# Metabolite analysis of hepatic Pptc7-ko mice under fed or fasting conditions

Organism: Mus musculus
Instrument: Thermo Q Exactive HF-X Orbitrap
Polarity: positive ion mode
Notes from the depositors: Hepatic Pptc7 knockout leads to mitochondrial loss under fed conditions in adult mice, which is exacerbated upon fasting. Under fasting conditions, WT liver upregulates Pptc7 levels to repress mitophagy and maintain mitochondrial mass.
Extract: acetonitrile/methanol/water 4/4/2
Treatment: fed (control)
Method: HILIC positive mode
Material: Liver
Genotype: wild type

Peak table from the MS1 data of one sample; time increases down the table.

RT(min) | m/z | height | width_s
7.94 | 580.3614 | 2.6e5 | 4
7.94 | 616.2897 | 2.6e5 | 4
7.94 | 288.1602 | 2.4e5 | 4
7.95 | 494.3243 | 1.0e6 | 5
7.95 | 481.4002 | 8.5e5 | 4
7.95 | 281.9520 | 3.7e5 | 6
7.95 | 516.3059 | 3.1e5 | 5
7.95 | 200.0229 | 3.0e5 | 34
7.95 | 206.0274 | 2.9e5 | 8
7.95 | 228.0219 | 2.4e5 | 8
7.96 | 268.9983 | 2.4e6 | 9
7.96 | 262.9815 | 1.8e6 | 7
7.96 | 241.2036 | 1.2e6 | 5
7.96 | 344.9844 | 8.1e5 | 6
7.96 | 247.0039 | 7.8e5 | 7
7.96 | 202.9693 | 6.6e5 | 9
7.96 | 284.9723 | 5.1e5 | 9
7.96 | 225.2073 | 4.3e5 | 28
7.96 | 304.0079 | 4.2e5 | 9
7.96 | 263.0314 | 2.4e5 | 10
7.97 | 590.3218 | 9.2e5 | 3
7.97 | 351.0014 | 4.5e5 | 8
7.97 | 293.1065 | 4.1e5 | 3
7.97 | 329.0068 | 2.7e5 | 5
7.98 | 566.3221 | 1.4e6 | 3
7.98 | 229.1910 | 1.3e6 | 5
7.98 | 570.3543 | 4.4e5 | 3
7.98 | 412.3056 | 3.1e5 | 4
7.99 | 328.2480 | 2.1e6 | 3
7.99 | 99.0922 | 1.7e6 | 6
7.99 | 90.0919 | 1.3e6 | 6
7.99 | 708.5117 | 5.5e5 | 4
7.99 | 340.2481 | 4.8e5 | 3
7.99 | 388.3060 | 3.4e5 | 3
7.99 | 410.2899 | 2.4e5 | 3
7.99 | 460.2693 | 2.3e5 | 3
7.99 | 173.1285 | 2.3e5 | 12
8.00 | 136.0618 | 1.1e6 | 9
8.00 | 386.2899 | 9.9e5 | 3
8.00 | 121.9746 | 6.2e5 | 11
8.00 | 130.1592 | 4.5e5 | 59
8.00 | 482.3605 | 3.8e5 | 4
8.00 | 263.1753 | 3.6e5 | 6
8.00 | 197.9605 | 2.5e5 | 5
8.00 | 238.9869 | 2.4e5 | 5
8.00 | 302.2323 | 2.3e5 | 3
8.01 | 88.0875 | 1.1e6 | 4
8.01 | 326.2324 | 7.7e5 | 3
8.01 | 214.9426 | 3.5e5 | 9
8.01 | 216.9397 | 2.4e5 | 9
8.01 | 216.9811 | 2.4e5 | 10
8.01 | 123.9716 | 2.3e5 | 10
8.03 | 80.9485 | 1.7e6 | 9
8.03 | 124.0871 | 1.3e6 | 4
8.03 | 82.9455 | 6.7e5 | 8
8.03 | 96.9223 | 4.5e5 | 10
8.03 | 198.8621 | 3.5e5 | 9
8.03 | 196.8650 | 3.2e5 | 9
8.03 | 361.2735 | 2.9e5 | 3
8.03 | 138.9064 | 2.3e5 | 7
8.04 | 198.0105 | 1.1e6 | 8
8.04 | 384.2743 | 8.8e5 | 5
8.05 | 174.1489 | 6.7e5 | 9
8.05 | 312.2167 | 3.1e5 | 6
8.05 | 212.1182 | 2.5e5 | 42
8.06 | 156.9840 | 5.5e5 | 8
8.06 | 713.0669 | 3.9e5 | 4
8.06 | 715.0639 | 3.5e5 | 4
8.06 | 711.0699 | 3.3e5 | 4
8.06 | 194.0097 | 2.3e5 | 7
8.07 | 220.1179 | 3.3e6 | 6
8.07 | 300.2168 | 8.5e5 | 4
8.08 | 442.3529 | 1.9e6 | 4
8.08 | 552.4026 | 1.1e6 | 3
8.08 | 444.3687 | 6.1e5 | 3
8.08 | 590.3216 | 3.9e5 | 5
8.08 | 147.0764 | 2.9e5 | 6
8.10 | 124.0871 | 1.1e6 | 3
8.10 | 538.3867 | 9.6e5 | 3
8.10 | 550.3870 | 4.2e5 | 3
8.11 | 298.2012 | 1.1e6 | 3
8.11 | 212.0951 | 1.1e6 | 7
8.11 | 111.0920 | 8.3e5 | 18
8.11 | 566.3217 | 7.5e5 | 4
8.11 | 415.2113 | 7.3e5 | 9
8.11 | 242.0998 | 4.4e5 | 8
8.11 | 113.1077 | 2.7e5 | 51
8.11 | 106.0867 | 2.3e5 | 10
8.11 | 224.1128 | 2.3e5 | 2
8.12 | 708.5114 | 2.1e6 | 2
8.12 | 602.3490 | 1.4e6 | 2
8.12 | 136.0618 | 1.4e6 | 11
8.12 | 202.1437 | 1.3e6 | 4
8.12 | 274.2739 | 1.1e6 | 30
8.12 | 152.0706 | 1.1e6 | 5
8.12 | 118.0865 | 9.0e5 | 10
8.12 | 114.0665 | 7.6e5 | 27
8.12 | 665.4606 | 7.0e5 | 5
8.12 | 398.2900 | 6.7e5 | 3
8.12 | 574.3168 | 6.6e5 | 2
8.12 | 305.1608 | 5.4e5 | 3
8.12 | 438.3213 | 5.2e5 | 2
8.12 | 233.1131 | 5.2e5 | 2
8.12 | 400.3422 | 5.0e5 | 12
8.12 | 460.2691 | 4.8e5 | 3
8.12 | 681.4836 | 4.6e5 | 6
8.12 | 102.0918 | 4.4e5 | 17
8.12 | 606.3617 | 4.3e5 | 2
8.12 | 426.3576 | 4.0e5 | 12
8.12 | 310.2010 | 3.9e5 | 2
8.12 | 342.2274 | 3.7e5 | 3
8.12 | 222.1522 | 3.7e5 | 4
8.12 | 342.3365 | 3.6e5 | 8
8.12 | 432.2379 | 3.3e5 | 9
8.12 | 189.1233 | 3.3e5 | 4
8.12 | 229.1546 | 3.2e5 | 4
8.12 | 204.1594 | 2.9e5 | 3
8.12 | 104.0710 | 2.9e5 | 72
8.12 | 97.0765 | 2.8e5 | 51
8.12 | 156.0880 | 2.8e5 | 2
8.12 | 476.2770 | 2.8e5 | 2
8.12 | 258.2791 | 2.8e5 | 4
8.12 | 360.2745 | 2.4e5 | 5
8.12 | 473.2645 | 1.8e6 | 7
8.12 | 562.3272 | 1.1e6 | 2
8.12 | 211.0123 | 8.4e5 | 4
8.12 | 230.2479 | 6.8e5 | 5
8.12 | 100.0874 | 5.0e5 | 23
8.12 | 560.3127 | 4.9e5 | 2
8.12 | 622.3388 | 4.6e5 | 2
8.12 | 805.5549 | 4.0e5 | 6
8.12 | 305.3031 | 3.3e5 | 44
8.12 | 302.3052 | 3.2e5 | 8
8.12 | 207.1128 | 2.8e5 | 9
8.12 | 330.2275 | 2.2e5 | 4
8.14 | 558.2955 | 1.3e6 | 3
8.14 | 685.4355 | 1.2e6 | 22
8.14 | 412.3054 | 1.1e6 | 4
8.14 | 532.3371 | 8.4e5 | 3
8.14 | 624.3250 | 4.9e5 | 2
8.14 | 618.3081 | 4.4e5 | 3
8.14 | 600.2812 | 3.9e5 | 2
8.14 | 508.3412 | 3.5e5 | 3
8.14 | 398.2413 | 3.3e5 | 12
8.14 | 138.0581 | 2.5e5 | 7
8.14 | 244.9540 | 2.3e5 | 6
8.15 | 576.2810 | 9.3e5 | 4
8.15 | 284.9723 | 6.1e5 | 56
8.15 | 527.3127 | 3.9e5 | 3
8.15 | 386.2899 | 3.7e5 | 5
8.15 | 79.9903 | 3.5e5 | 85
8.15 | 540.3057 | 3.1e5 | 3
8.15 | 356.2428 | 2.9e5 | 4
8.15 | 453.1671 | 2.7e5 | 19
8.15 | 796.5237 | 2.5e5 | 5
8.15 | 267.6468 | 2.4e5 | 3
8.15 | 270.0017 | 2.3e5 | 25
8.16 | 600.3263 | 2.4e6 | 3
8.16 | 594.3077 | 2.0e6 | 3
8.16 | 578.3300 | 1.6e6 | 3
8.16 | 603.2981 | 1.4e6 | 3
8.16 | 515.3136 | 1.0e6 | 3
8.16 | 554.3923 | 8.1e5 | 3
8.16 | 991.6722 | 7.6e5 | 3
8.16 | 202.9693 | 6.9e5 | 58
8.16 | 616.2894 | 6.9e5 | 3
8.16 | 478.3303 | 6.7e5 | 3
8.16 | 288.1600 | 6.5e5 | 3
8.16 | 507.3244 | 5.9e5 | 3
8.16 | 497.0571 | 5.7e5 | 3
8.16 | 260.1855 | 5.3e5 | 6
8.16 | 120.9665 | 5.3e5 | 61
8.16 | 115.0868 | 3.9e5 | 3
8.16 | 350.1863 | 3.4e5 | 3
8.16 | 495.6158 | 3.2e5 | 3
8.16 | 701.4087 | 3.2e5 | 5
8.16 | 682.3247 | 2.7e5 | 3
8.16 | 459.2480 | 2.6e5 | 3
8.16 | 621.3036 | 2.4e5 | 3
8.16 | 570.2625 | 2.3e5 | 2
8.17 | 780.5513 | 1.7e6 | 25
8.17 | 516.3054 | 1.4e6 | 3
8.17 | 482.3242 | 1.1e6 | 3
8.17 | 804.5514 | 8.0e5 | 7
8.17 | 686.4386 | 6.3e5 | 6
8.17 | 583.3247 | 4.1e5 | 3
8.17 | 388.3056 | 3.7e5 | 6
8.17 | 510.3922 | 3.4e5 | 3
8.17 | 437.1931 | 3.2e5 | 21
8.17 | 504.3060 | 3.0e5 | 3
8.17 | 228.0218 | 2.6e5 | 9
8.18 | 130.0976 | 7.9e5 | 4
8.18 | 135.0029 | 5.9e5 | 12
8.18 | 508.3761 | 2.8e5 | 3
8.20 | 468.3085 | 5.2e5 | 3
8.20 | 180.1018 | 4.3e5 | 6
8.20 | 286.0362 | 2.8e5 | 7
8.20 | 75.0559 | 2.4e5 | 5
8.20 | 292.0530 | 2.4e5 | 5
8.21 | 210.0501 | 1.9e6 | 6
